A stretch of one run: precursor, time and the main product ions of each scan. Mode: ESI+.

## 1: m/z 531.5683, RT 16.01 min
195.021 = 100 | 251.035 = 20 | 252.118 = 9 | 259.063 = 9 | 268.176 = 22 | 273.180 = 24 | 286.116 = 12 | 312.053 = 8 | 323.147 = 10 | 337.160 = 12 | 345.033 = 16 | 349.090 = 46 | 350.339 = 8 | 359.155 = 10 | 365.176 = 8 | 402.803 = 8 | 411.173 = 8 | 439.434 = 10 | 447.241 = 17 | 455.058 = 10 | 459.212 = 12 | 460.322 = 10 | 465.086 = 12 | 474.266 = 8 | 485.249 = 9 | 485.960 = 10 | 486.323 = 9 | 487.268 = 12 | 494.235 = 9 | 510.039 = 9 | 512.423 = 14 | 513.159 = 11 | 514.083 = 10 | 514.340 = 17 | 515.144 = 21 | 522.241 = 9

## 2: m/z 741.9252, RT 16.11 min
441.267 = 15 | 458.709 = 15 | 467.241 = 19 | 471.131 = 31 | 484.681 = 32 | 507.303 = 14 | 516.272 = 18 | 523.209 = 35 | 527.221 = 62 | 559.844 = 24 | 563.178 = 19 | 595.397 = 27 | 598.180 = 16 | 599.322 = 15 | 599.547 = 30 | 601.507 = 18 | 605.084 = 17 | 620.366 = 27 | 669.528 = 24 | 671.310 = 32 | 676.897 = 16 | 677.307 = 34 | 681.368 = 24 | 683.291 = 17 | 688.272 = 21 | 699.199 = 18 | 699.852 = 44 | 700.240 = 41 | 703.210 = 14 | 713.331 = 20 | 725.054 = 19 | 729.084 = 34 | 737.419 = 18 | 737.991 = 15 | 739.495 = 100 | 740.365 = 32

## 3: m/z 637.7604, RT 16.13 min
237.077 = 7 | 295.148 = 14 | 297.079 = 12 | 313.261 = 11 | 314.228 = 5 | 335.258 = 4 | 339.239 = 39 | 340.239 = 8 | 341.304 = 3 | 355.140 = 48 | 356.140 = 7 | 357.130 = 3 | 413.236 = 3 | 455.307 = 4 | 503.727 = 2 | 504.235 = 6 | 504.809 = 3 | 506.297 = 2 | 515.733 = 2 | 519.286 = 19 | 520.374 = 8 | 521.336 = 6 | 535.302 = 9 | 536.345 = 3 | 553.164 = 6 | 577.384 = 100 | 578.291 = 25 | 578.468 = 4 | 579.307 = 12 | 599.378 = 3 | 601.359 = 3 | 603.488 = 3 | 604.765 = 3 | 618.273 = 6 | 619.398 = 3 | 635.418 = 3

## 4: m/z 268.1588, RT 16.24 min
109.054 = 3 | 110.991 = 5 | 122.929 = 5 | 128.053 = 4 | 130.022 = 2 | 134.991 = 4 | 153.084 = 2 | 154.984 = 50 | 161.209 = 2 | 168.147 = 2 | 174.891 = 13 | 182.150 = 6 | 184.053 = 2 | 193.911 = 7 | 207.039 = 6 | 209.180 = 3 | 210.986 = 100 | 211.980 = 5 | 221.022 = 2 | 238.205 = 3 | 238.991 = 10 | 248.995 = 5 | 250.034 = 7 | 255.959 = 3

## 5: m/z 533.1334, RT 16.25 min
195.014 = 100 | 195.890 = 7 | 196.151 = 5 | 233.079 = 3 | 251.053 = 52 | 252.009 = 8 | 296.241 = 3 | 323.232 = 4 | 337.194 = 4 | 339.135 = 27 | 339.356 = 7 | 340.183 = 12 | 349.048 = 4 | 361.142 = 14 | 362.197 = 4 | 385.085 = 3 | 388.928 = 3 | 415.090 = 4 | 417.253 = 3 | 433.209 = 4 | 451.023 = 4 | 474.297 = 4 | 476.657 = 4 | 477.349 = 4 | 486.965 = 3 | 493.343 = 25 | 494.414 = 5 | 500.242 = 3 | 505.320 = 4 | 514.321 = 5 | 515.234 = 9 | 515.385 = 3 | 516.154 = 4 | 516.596 = 4 | 529.212 = 3 | 531.315 = 55

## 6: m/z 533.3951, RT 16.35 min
195.032 = 100 | 195.962 = 12 | 197.115 = 3 | 251.059 = 57 | 252.070 = 10 | 309.023 = 5 | 315.987 = 4 | 328.943 = 4 | 333.022 = 3 | 337.303 = 3 | 339.196 = 28 | 340.253 = 11 | 349.102 = 10 | 359.054 = 3 | 361.191 = 21 | 362.364 = 3 | 372.292 = 4 | 408.147 = 3 | 422.269 = 3 | 429.334 = 3 | 435.166 = 4 | 465.209 = 3 | 467.061 = 3 | 473.262 = 4 | 477.207 = 5 | 487.225 = 3 | 489.053 = 3 | 493.410 = 4 | 495.366 = 3 | 513.260 = 3 | 514.745 = 3 | 515.185 = 3 | 516.143 = 4 | 517.332 = 4 | 525.054 = 3 | 531.272 = 69

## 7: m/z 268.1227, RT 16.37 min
100.085 = 11 | 106.898 = 2 | 109.037 = 3 | 111.053 = 3 | 111.961 = 3 | 126.073 = 2 | 128.119 = 3 | 136.074 = 3 | 138.063 = 3 | 139.834 = 3 | 140.111 = 6 | 151.866 = 2 | 153.178 = 3 | 154.925 = 45 | 155.940 = 11 | 159.956 = 8 | 163.928 = 3 | 167.116 = 3 | 174.924 = 8 | 176.791 = 7 | 178.079 = 3 | 207.129 = 7 | 209.055 = 3 | 210.116 = 3 | 211.010 = 100 | 211.811 = 3 | 212.049 = 8 | 226.105 = 4 | 232.124 = 5 | 245.726 = 2 | 246.856 = 2 | 248.186 = 7 | 250.178 = 4 | 252.835 = 2

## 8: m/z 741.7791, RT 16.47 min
302.991 = 6 | 329.303 = 6 | 409.241 = 9 | 413.262 = 11 | 437.126 = 6 | 439.230 = 34 | 440.282 = 12 | 471.320 = 10 | 502.118 = 7 | 511.221 = 6 | 523.200 = 7 | 525.147 = 5 | 527.297 = 9 | 528.397 = 7 | 551.209 = 8 | 567.215 = 8 | 573.741 = 12 | 594.327 = 6 | 599.120 = 6 | 599.405 = 12 | 605.109 = 10 | 645.212 = 7 | 672.054 = 5 | 697.213 = 6 | 700.584 = 6 | 704.459 = 7 | 705.053 = 6 | 716.678 = 8 | 718.865 = 6 | 733.616 = 10 | 735.491 = 10 | 736.136 = 10 | 736.453 = 7 | 738.053 = 24 | 738.408 = 7 | 739.356 = 100

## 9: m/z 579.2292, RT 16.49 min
214.944 = 6 | 237.119 = 15 | 238.088 = 3 | 241.085 = 5 | 253.032 = 19 | 253.989 = 4 | 256.964 = 7 | 295.122 = 59 | 296.057 = 11 | 299.121 = 12 | 308.813 = 4 | 320.236 = 5 | 321.193 = 8 | 339.273 = 4 | 340.109 = 4 | 405.184 = 3 | 406.148 = 3 | 423.169 = 3 | 442.772 = 5 | 465.117 = 3 | 467.116 = 4 | 469.323 = 3 | 480.239 = 5 | 493.394 = 4 | 505.272 = 4 | 517.960 = 4 | 521.239 = 8 | 521.432 = 3 | 531.386 = 6 | 532.226 = 4 | 535.338 = 100 | 536.301 = 35 | 537.312 = 6 | 559.240 = 4 | 575.214 = 5 | 577.342 = 15

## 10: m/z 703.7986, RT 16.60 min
228.959 = 5 | 257.960 = 2 | 258.889 = 2 | 263.086 = 9 | 263.937 = 2 | 270.741 = 6 | 284.970 = 9 | 314.947 = 2 | 339.053 = 2 | 373.022 = 7 | 419.083 = 49 | 420.102 = 26 | 435.257 = 4 | 467.461 = 2 | 492.178 = 2 | 509.178 = 2 | 517.242 = 3 | 525.182 = 5 | 526.615 = 4 | 532.211 = 4 | 536.554 = 3 | 551.273 = 5 | 566.741 = 2 | 569.258 = 100 | 570.272 = 38 | 571.317 = 4 | 591.116 = 6 | 603.335 = 2 | 630.491 = 5 | 634.491 = 5 | 636.179 = 5 | 643.085 = 4 | 679.277 = 2 | 684.518 = 3 | 686.276 = 4 | 692.777 = 2

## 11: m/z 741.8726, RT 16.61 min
331.147 = 8 | 413.167 = 22 | 427.164 = 19 | 435.522 = 8 | 439.098 = 100 | 439.494 = 13 | 440.255 = 14 | 458.210 = 8 | 470.998 = 17 | 475.560 = 8 | 491.929 = 31 | 500.178 = 14 | 522.971 = 12 | 534.991 = 11 | 541.772 = 29 | 553.272 = 21 | 574.897 = 8 | 593.525 = 7 | 599.321 = 12 | 599.546 = 19 | 673.211 = 38 | 682.241 = 25 | 692.712 = 11 | 698.259 = 10 | 699.241 = 15 | 711.405 = 9 | 712.259 = 16 | 721.256 = 12 | 724.615 = 35 | 726.315 = 20 | 727.297 = 21 | 731.709 = 10 | 735.815 = 42 | 737.381 = 35 | 739.518 = 60 | 740.305 = 23

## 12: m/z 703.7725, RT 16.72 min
263.148 = 18 | 313.029 = 13 | 314.265 = 14 | 337.179 = 9 | 339.177 = 26 | 340.181 = 9 | 342.241 = 8 | 346.173 = 9 | 389.116 = 10 | 406.241 = 7 | 419.188 = 52 | 420.145 = 16 | 423.303 = 7 | 431.117 = 8 | 441.334 = 7 | 445.027 = 14 | 503.214 = 7 | 531.126 = 7 | 534.595 = 8 | 535.036 = 7 | 537.181 = 11 | 566.525 = 7 | 569.241 = 100 | 570.277 = 24 | 611.201 = 11 | 620.178 = 9 | 634.736 = 8 | 636.993 = 7 | 639.316 = 18 | 656.103 = 10 | 659.588 = 9 | 666.261 = 9 | 667.605 = 24 | 669.766 = 11 | 685.353 = 13 | 687.374 = 17

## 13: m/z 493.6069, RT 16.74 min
226.153 = 4 | 242.992 = 5 | 261.232 = 9 | 262.195 = 4 | 264.234 = 27 | 269.049 = 11 | 269.997 = 7 | 271.238 = 5 | 273.269 = 6 | 303.137 = 3 | 311.120 = 3 | 319.990 = 3 | 360.178 = 4 | 379.012 = 4 | 381.189 = 100 | 382.240 = 19 | 394.179 = 5 | 415.048 = 3 | 419.069 = 5 | 419.240 = 3 | 426.733 = 4 | 444.490 = 4 | 447.197 = 8 | 448.486 = 6 | 449.319 = 10 | 450.372 = 6 | 451.075 = 4 | 466.027 = 3 | 474.422 = 15 | 475.353 = 21 | 476.260 = 4 | 476.454 = 4 | 477.043 = 3 | 477.316 = 3 | 483.115 = 3 | 491.654 = 3

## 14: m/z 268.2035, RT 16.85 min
100.046 = 10 | 111.053 = 2 | 112.109 = 6 | 122.022 = 3 | 123.019 = 2 | 142.038 = 6 | 152.019 = 5 | 152.990 = 6 | 154.044 = 3 | 154.896 = 52 | 174.919 = 17 | 176.866 = 3 | 182.096 = 4 | 189.116 = 6 | 193.963 = 4 | 195.053 = 3 | 196.037 = 4 | 206.960 = 3 | 208.025 = 3 | 211.014 = 100 | 223.865 = 5 | 226.959 = 2 | 249.023 = 4 | 250.052 = 3 | 250.897 = 4 | 253.929 = 2

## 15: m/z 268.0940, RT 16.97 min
111.116 = 8 | 112.045 = 3 | 114.022 = 5 | 119.082 = 3 | 123.991 = 3 | 138.053 = 13 | 139.178 = 7 | 148.991 = 3 | 152.177 = 3 | 153.805 = 6 | 154.943 = 44 | 161.040 = 6 | 174.855 = 14 | 175.816 = 6 | 176.141 = 4 | 178.866 = 8 | 180.022 = 3 | 182.022 = 4 | 182.834 = 2 | 210.989 = 100 | 211.803 = 2 | 212.069 = 7 | 213.147 = 4 | 221.152 = 2 | 224.866 = 3 | 227.256 = 6 | 238.834 = 4 | 247.772 = 2 | 248.212 = 2 | 249.057 = 4

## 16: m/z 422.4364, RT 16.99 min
134.005 = 5 | 135.121 = 2 | 146.873 = 2 | 148.061 = 7 | 161.953 = 2 | 176.026 = 2 | 194.994 = 6 | 239.020 = 3 | 239.165 = 2 | 296.119 = 2 | 321.109 = 5 | 322.169 = 6 | 323.170 = 2 | 324.774 = 2 | 330.076 = 2 | 331.112 = 2 | 333.102 = 2 | 336.188 = 100 | 337.212 = 31 | 338.220 = 6 | 350.205 = 11 | 351.232 = 7 | 352.279 = 4 | 352.739 = 4 | 364.196 = 4 | 365.231 = 5 | 367.042 = 2 | 375.129 = 4 | 376.075 = 2 | 377.113 = 3 | 378.282 = 2 | 381.121 = 2 | 392.175 = 2 | 403.214 = 2 | 404.937 = 2 | 405.271 = 2

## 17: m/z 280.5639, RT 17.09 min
107.003 = 28 | 109.054 = 32 | 111.077 = 42 | 112.007 = 51 | 113.994 = 36 | 118.986 = 34 | 121.053 = 30 | 121.923 = 24 | 123.088 = 33 | 133.052 = 55 | 134.022 = 38 | 135.035 = 93 | 136.178 = 19 | 136.952 = 20 | 138.083 = 15 | 140.099 = 30 | 148.908 = 43 | 152.069 = 18 | 152.999 = 27 | 163.022 = 20 | 169.209 = 15 | 180.008 = 100 | 182.030 = 23 | 204.997 = 58 | 212.179 = 22 | 220.927 = 17 | 230.053 = 33 | 233.979 = 14 | 236.147 = 17 | 238.270 = 40 | 252.196 = 54 | 261.115 = 18 | 262.241 = 24 | 263.063 = 32 | 270.834 = 15

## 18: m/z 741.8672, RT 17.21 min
226.873 = 24 | 337.084 = 49 | 373.210 = 24 | 425.303 = 22 | 439.269 = 88 | 468.368 = 57 | 471.209 = 33 | 491.053 = 30 | 523.228 = 33 | 525.108 = 53 | 526.121 = 24 | 547.741 = 35 | 571.430 = 23 | 607.251 = 75 | 608.311 = 28 | 610.459 = 51 | 634.148 = 47 | 634.928 = 28 | 643.803 = 38 | 652.022 = 24 | 654.369 = 23 | 671.116 = 23 | 672.492 = 45 | 673.317 = 33 | 675.866 = 34 | 681.415 = 25 | 694.428 = 30 | 695.210 = 40 | 696.272 = 22 | 711.257 = 58 | 712.443 = 32 | 713.190 = 67 | 725.402 = 96 | 725.796 = 24 | 726.316 = 61 | 739.473 = 100

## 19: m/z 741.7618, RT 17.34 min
330.179 = 31 | 439.122 = 73 | 441.241 = 40 | 457.192 = 100 | 511.391 = 43 | 515.303 = 36 | 526.861 = 35 | 529.647 = 33 | 586.647 = 87 | 592.238 = 50 | 595.398 = 53 | 601.462 = 38 | 603.303 = 35 | 604.501 = 41 | 604.750 = 42 | 605.740 = 37 | 607.437 = 73 | 609.504 = 35 | 672.525 = 44 | 673.158 = 54 | 683.147 = 39 | 701.994 = 35 | 706.429 = 50 | 711.273 = 44 | 712.334 = 60 | 713.375 = 90 | 715.460 = 45 | 722.445 = 40 | 725.086 = 72 | 725.418 = 37 | 726.475 = 48 | 730.741 = 45 | 731.774 = 76 | 732.429 = 43 | 736.023 = 44 | 739.473 = 37

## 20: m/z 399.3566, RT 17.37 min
130.086 = 69 | 131.077 = 43 | 173.118 = 17 | 198.961 = 25 | 207.022 = 13 | 217.058 = 58 | 228.992 = 15 | 230.774 = 30 | 243.064 = 39 | 247.054 = 21 | 257.154 = 13 | 261.114 = 28 | 268.783 = 11 | 271.105 = 19 | 272.273 = 12 | 282.303 = 22 | 283.239 = 17 | 284.238 = 17 | 299.084 = 16 | 313.102 = 21 | 327.294 = 59 | 328.309 = 18 | 330.893 = 15 | 331.866 = 12 | 340.200 = 25 | 341.339 = 100 | 342.181 = 12 | 359.129 = 13 | 369.704 = 18 | 373.720 = 11 | 380.238 = 38 | 381.087 = 26 | 382.929 = 12 | 396.728 = 15 | 397.321 = 44

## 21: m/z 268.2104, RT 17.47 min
109.017 = 10 | 110.842 = 4 | 112.033 = 4 | 123.018 = 10 | 124.034 = 7 | 126.083 = 6 | 153.928 = 6 | 154.958 = 91 | 170.087 = 6 | 174.870 = 21 | 177.029 = 5 | 178.991 = 4 | 182.992 = 8 | 194.931 = 6 | 208.069 = 5 | 209.021 = 4 | 210.093 = 9 | 211.044 = 100 | 211.962 = 25 | 219.959 = 4 | 222.053 = 6 | 226.022 = 10 | 239.147 = 6 | 249.305 = 7 | 250.108 = 5 | 251.209 = 5 | 254.991 = 5 | 263.803 = 5

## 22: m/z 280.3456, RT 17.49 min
100.118 = 18 | 107.012 = 100 | 112.064 = 54 | 121.042 = 27 | 121.990 = 34 | 124.013 = 36 | 125.962 = 55 | 127.128 = 26 | 128.061 = 56 | 135.156 = 26 | 137.000 = 35 | 140.006 = 31 | 149.093 = 46 | 151.886 = 19 | 153.900 = 25 | 154.054 = 21 | 157.897 = 25 | 175.090 = 24 | 179.992 = 87 | 191.038 = 22 | 194.133 = 18 | 196.148 = 21 | 203.991 = 22 | 210.118 = 46 | 212.844 = 20 | 222.021 = 21 | 242.741 = 18 | 255.804 = 17 | 261.134 = 36 | 264.991 = 19

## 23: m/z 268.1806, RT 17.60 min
107.944 = 4 | 109.072 = 12 | 118.991 = 4 | 121.053 = 5 | 121.897 = 7 | 123.109 = 7 | 126.085 = 5 | 134.084 = 3 | 134.996 = 3 | 137.120 = 5 | 140.021 = 3 | 147.115 = 6 | 149.062 = 8 | 154.148 = 3 | 154.949 = 57 | 155.959 = 6 | 161.114 = 9 | 174.844 = 12 | 176.847 = 3 | 182.141 = 7 | 198.115 = 5 | 208.940 = 7 | 210.986 = 100 | 211.966 = 12 | 220.867 = 8 | 224.116 = 5 | 225.084 = 6 | 250.053 = 7 | 265.896 = 3 | 266.213 = 10

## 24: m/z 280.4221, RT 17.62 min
104.981 = 28 | 109.084 = 25 | 110.072 = 55 | 112.063 = 100 | 115.021 = 34 | 119.024 = 48 | 121.056 = 53 | 123.068 = 35 | 123.988 = 41 | 126.156 = 95 | 135.025 = 78 | 137.026 = 30 | 142.063 = 31 | 144.993 = 25 | 148.952 = 57 | 152.803 = 53 | 154.066 = 25 | 178.146 = 33 | 179.969 = 74 | 182.034 = 86 | 187.076 = 38 | 192.991 = 28 | 195.150 = 35 | 196.134 = 72 | 221.151 = 68 | 225.897 = 31 | 238.282 = 39 | 252.117 = 26 | 253.183 = 30 | 260.112 = 50 | 261.183 = 62 | 262.182 = 58 | 263.295 = 34

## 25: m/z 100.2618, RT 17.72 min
100.334 = 100

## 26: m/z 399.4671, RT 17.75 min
147.104 = 14 | 164.102 = 13 | 198.199 = 16 | 217.041 = 16 | 243.154 = 15 | 245.126 = 11 | 247.063 = 18 | 261.111 = 21 | 269.756 = 12 | 270.192 = 16 | 272.983 = 16 | 280.125 = 14 | 311.286 = 22 | 312.050 = 12 | 315.268 = 16 | 325.085 = 12 | 327.342 = 74 | 328.125 = 11 | 328.303 = 11 | 331.761 = 21 | 355.207 = 22 | 369.728 = 100 | 371.719 = 31 | 375.442 = 12 | 380.141 = 20 | 381.377 = 15 | 383.815 = 21 | 385.961 = 12 | 397.375 = 17 | 397.954 = 13

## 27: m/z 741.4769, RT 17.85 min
415.303 = 4 | 439.251 = 10 | 457.147 = 7 | 485.928 = 5 | 497.709 = 5 | 511.256 = 8 | 525.249 = 26 | 526.190 = 5 | 553.281 = 4 | 569.460 = 6 | 599.447 = 17 | 600.459 = 5 | 601.482 = 37 | 604.543 = 7 | 606.381 = 5 | 607.315 = 5 | 626.148 = 4 | 648.523 = 7 | 671.511 = 6 | 683.247 = 11 | 684.352 = 6 | 694.681 = 5 | 698.355 = 11 | 699.480 = 5 | 713.301 = 12 | 713.811 = 4 | 714.960 = 5 | 717.027 = 6 | 721.308 = 10 | 721.541 = 3 | 722.467 = 6 | 724.743 = 4 | 725.652 = 4 | 735.991 = 5 | 736.687 = 4 | 739.348 = 100

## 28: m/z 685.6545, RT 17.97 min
263.241 = 22 | 313.355 = 23 | 339.299 = 39 | 372.210 = 22 | 382.053 = 32 | 386.741 = 22 | 391.776 = 24 | 428.911 = 41 | 504.263 = 35 | 531.272 = 22 | 610.460 = 31 | 612.308 = 39 | 613.459 = 32 | 616.470 = 41 | 638.296 = 40 | 639.291 = 48 | 639.558 = 26 | 640.409 = 44 | 649.544 = 36 | 651.336 = 41 | 652.745 = 28 | 655.431 = 29 | 663.234 = 31 | 665.537 = 100 | 666.487 = 52 | 667.038 = 31 | 667.388 = 47 | 668.264 = 26 | 669.179 = 22 | 674.458 = 22 | 677.742 = 25 | 678.743 = 22 | 679.477 = 46 | 680.179 = 33 | 683.253 = 83 | 683.528 = 50

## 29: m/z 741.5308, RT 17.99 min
439.276 = 9 | 497.190 = 7 | 525.236 = 41 | 526.151 = 7 | 539.345 = 10 | 542.083 = 7 | 554.287 = 11 | 569.276 = 6 | 597.402 = 7 | 599.481 = 20 | 600.388 = 12 | 600.573 = 9 | 601.446 = 100 | 678.495 = 7 | 683.379 = 13 | 684.226 = 8 | 696.245 = 6 | 697.392 = 6 | 698.347 = 14 | 699.056 = 6 | 706.119 = 7 | 709.447 = 8 | 713.417 = 6 | 714.381 = 6 | 716.543 = 7 | 717.652 = 12 | 719.765 = 9 | 720.524 = 6 | 721.585 = 6 | 722.783 = 9 | 723.240 = 6 | 725.325 = 6 | 730.265 = 10 | 730.825 = 6 | 735.710 = 7 | 739.425 = 71

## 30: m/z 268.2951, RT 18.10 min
133.897 = 15 | 154.918 = 33 | 174.881 = 100 | 176.833 = 24 | 185.963 = 33 | 188.067 = 9 | 196.997 = 9 | 203.991 = 11 | 206.201 = 23 | 211.010 = 43 | 221.039 = 11 | 238.121 = 9 | 245.789 = 15 | 248.022 = 9 | 252.782 = 11 | 265.800 = 12 | 266.027 = 14

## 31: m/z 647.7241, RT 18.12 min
234.968 = 5 | 272.944 = 2 | 291.017 = 13 | 311.025 = 2 | 312.056 = 2 | 329.140 = 15 | 330.151 = 2 | 334.096 = 3 | 335.096 = 10 | 336.081 = 4 | 337.051 = 2 | 347.144 = 18 | 348.056 = 5 | 367.050 = 5 | 385.172 = 32 | 386.178 = 6 | 387.173 = 3 | 423.174 = 4 | 441.198 = 100 | 442.207 = 30 | 442.404 = 4 | 479.222 = 3 | 535.136 = 5 | 535.334 = 2 | 536.228 = 3 | 551.329 = 2 | 567.002 = 2 | 591.280 = 52 | 592.277 = 16 | 593.257 = 5 | 601.223 = 2 | 602.479 = 2 | 605.172 = 3 | 611.134 = 2 | 620.110 = 3 | 628.579 = 3

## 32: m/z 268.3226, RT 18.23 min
136.147 = 19 | 154.958 = 63 | 174.869 = 100 | 175.866 = 16 | 176.899 = 21 | 186.027 = 36 | 186.239 = 15 | 188.889 = 18 | 205.805 = 19 | 211.013 = 93 | 214.811 = 16 | 220.962 = 15 | 233.091 = 14 | 245.752 = 41 | 247.724 = 28 | 250.018 = 47

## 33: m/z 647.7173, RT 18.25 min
234.951 = 11 | 273.063 = 8 | 280.239 = 3 | 291.019 = 20 | 329.084 = 19 | 330.129 = 4 | 334.103 = 2 | 335.086 = 24 | 339.192 = 3 | 347.124 = 18 | 367.082 = 11 | 385.149 = 29 | 386.171 = 11 | 386.331 = 2 | 403.172 = 6 | 409.210 = 2 | 423.134 = 4 | 441.230 = 100 | 442.219 = 34 | 443.151 = 4 | 459.092 = 2 | 479.198 = 2 | 535.219 = 6 | 536.234 = 3 | 549.376 = 3 | 553.006 = 2 | 591.291 = 45 | 592.305 = 24 | 601.167 = 2 | 602.448 = 3 | 616.418 = 2 | 623.974 = 4 | 624.739 = 3 | 625.064 = 3 | 630.488 = 3 | 645.323 = 3

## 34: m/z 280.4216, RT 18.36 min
105.043 = 11 | 107.079 = 14 | 120.028 = 11 | 123.074 = 15 | 148.983 = 11 | 153.010 = 14 | 165.092 = 15 | 173.022 = 7 | 178.147 = 14 | 179.031 = 7 | 180.011 = 100 | 182.037 = 38 | 204.992 = 8 | 212.147 = 8 | 223.150 = 7 | 242.798 = 10 | 249.059 = 18 | 252.032 = 8 | 258.865 = 17 | 260.812 = 7 | 261.180 = 9 | 261.902 = 8 | 262.967 = 8 | 271.897 = 7 | 275.091 = 8 | 275.933 = 16 | 276.739 = 8 | 277.735 = 11 | 278.746 = 14

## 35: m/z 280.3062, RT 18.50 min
104.990 = 5 | 107.007 = 5 | 112.059 = 6 | 123.044 = 6 | 132.980 = 8 | 135.076 = 14 | 147.996 = 10 | 153.036 = 7 | 161.045 = 5 | 167.049 = 5 | 176.991 = 5 | 180.031 = 100 | 182.026 = 14 | 195.035 = 5 | 196.071 = 5 | 220.153 = 6 | 248.987 = 16 | 259.143 = 5 | 260.903 = 7 | 262.057 = 5 | 263.097 = 6 | 267.334 = 7 | 275.925 = 20 | 276.820 = 7 | 277.094 = 7 | 277.944 = 11 | 278.230 = 6 | 278.716 = 8

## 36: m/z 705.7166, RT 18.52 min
380.242 = 27 | 403.751 = 27 | 424.992 = 22 | 453.165 = 28 | 553.366 = 26 | 563.419 = 100 | 568.543 = 21 | 576.585 = 26 | 587.266 = 45 | 606.617 = 42 | 607.468 = 41 | 618.357 = 26 | 628.768 = 29 | 631.564 = 27 | 640.615 = 22 | 642.111 = 28 | 643.803 = 21 | 644.808 = 51 | 657.183 = 24 | 657.737 = 21 | 658.577 = 24 | 659.561 = 41 | 660.400 = 22 | 669.897 = 21 | 674.143 = 28 | 678.109 = 60 | 680.554 = 25 | 682.421 = 37 | 684.560 = 33 | 685.633 = 21 | 687.365 = 36 | 688.050 = 40 | 688.633 = 27 | 693.602 = 40 | 696.201 = 32 | 697.732 = 36

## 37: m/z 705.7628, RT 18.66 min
493.898 = 54 | 529.940 = 44 | 537.710 = 40 | 563.506 = 76 | 564.408 = 43 | 604.556 = 36 | 604.794 = 39 | 605.508 = 60 | 607.403 = 55 | 610.584 = 34 | 641.348 = 66 | 644.234 = 46 | 658.070 = 82 | 658.483 = 100 | 658.763 = 34 | 659.801 = 51 | 660.015 = 56 | 660.499 = 54 | 660.693 = 44 | 663.366 = 36 | 668.519 = 75 | 675.258 = 50 | 676.655 = 41 | 680.475 = 48 | 681.022 = 66 | 681.577 = 53 | 681.775 = 40 | 682.505 = 50 | 682.986 = 36 | 683.460 = 69 | 686.263 = 85 | 687.783 = 38 | 689.640 = 35 | 692.371 = 64 | 693.822 = 79 | 699.990 = 37

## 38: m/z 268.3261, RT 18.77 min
109.066 = 46 | 135.063 = 37 | 152.084 = 52 | 169.990 = 30 | 242.799 = 35 | 248.225 = 46 | 248.918 = 36 | 250.002 = 100 | 250.990 = 37 | 253.849 = 51 | 260.022 = 46 | 264.759 = 34 | 265.860 = 61 | 266.251 = 32

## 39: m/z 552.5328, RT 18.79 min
359.824 = 15 | 361.848 = 100 | 362.861 = 14 | 455.165 = 10 | 472.387 = 5 | 489.187 = 5 | 489.567 = 6 | 490.021 = 7 | 490.883 = 13 | 491.073 = 10 | 491.451 = 15 | 491.757 = 17 | 492.088 = 19 | 492.525 = 20 | 492.923 = 19 | 493.075 = 8 | 493.842 = 5 | 494.814 = 9 | 496.132 = 4 | 505.842 = 5 | 506.305 = 4 | 507.227 = 5 | 509.199 = 5 | 510.608 = 6 | 520.861 = 5 | 522.294 = 4 | 522.675 = 10 | 523.037 = 20 | 523.455 = 17 | 523.735 = 10 | 524.148 = 4 | 528.383 = 6 | 529.072 = 7 | 532.468 = 7 | 533.055 = 6 | 550.675 = 5

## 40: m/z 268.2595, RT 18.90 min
111.119 = 100 | 196.022 = 90 | 207.209 = 78 | 210.958 = 67 | 220.841 = 61 | 224.741 = 73 | 248.091 = 68 | 248.855 = 94 | 251.114 = 89

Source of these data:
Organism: Fungi
Acquired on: amaZon X
Study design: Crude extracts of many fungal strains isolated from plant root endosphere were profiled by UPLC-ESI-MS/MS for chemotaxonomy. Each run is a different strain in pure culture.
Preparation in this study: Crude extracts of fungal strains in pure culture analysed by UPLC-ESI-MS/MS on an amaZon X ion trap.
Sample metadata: method: UPLC-ESI-MS/MS, amaZon X; material: crude extract of pure fungal culture; setting: root endosphere isolate
Title: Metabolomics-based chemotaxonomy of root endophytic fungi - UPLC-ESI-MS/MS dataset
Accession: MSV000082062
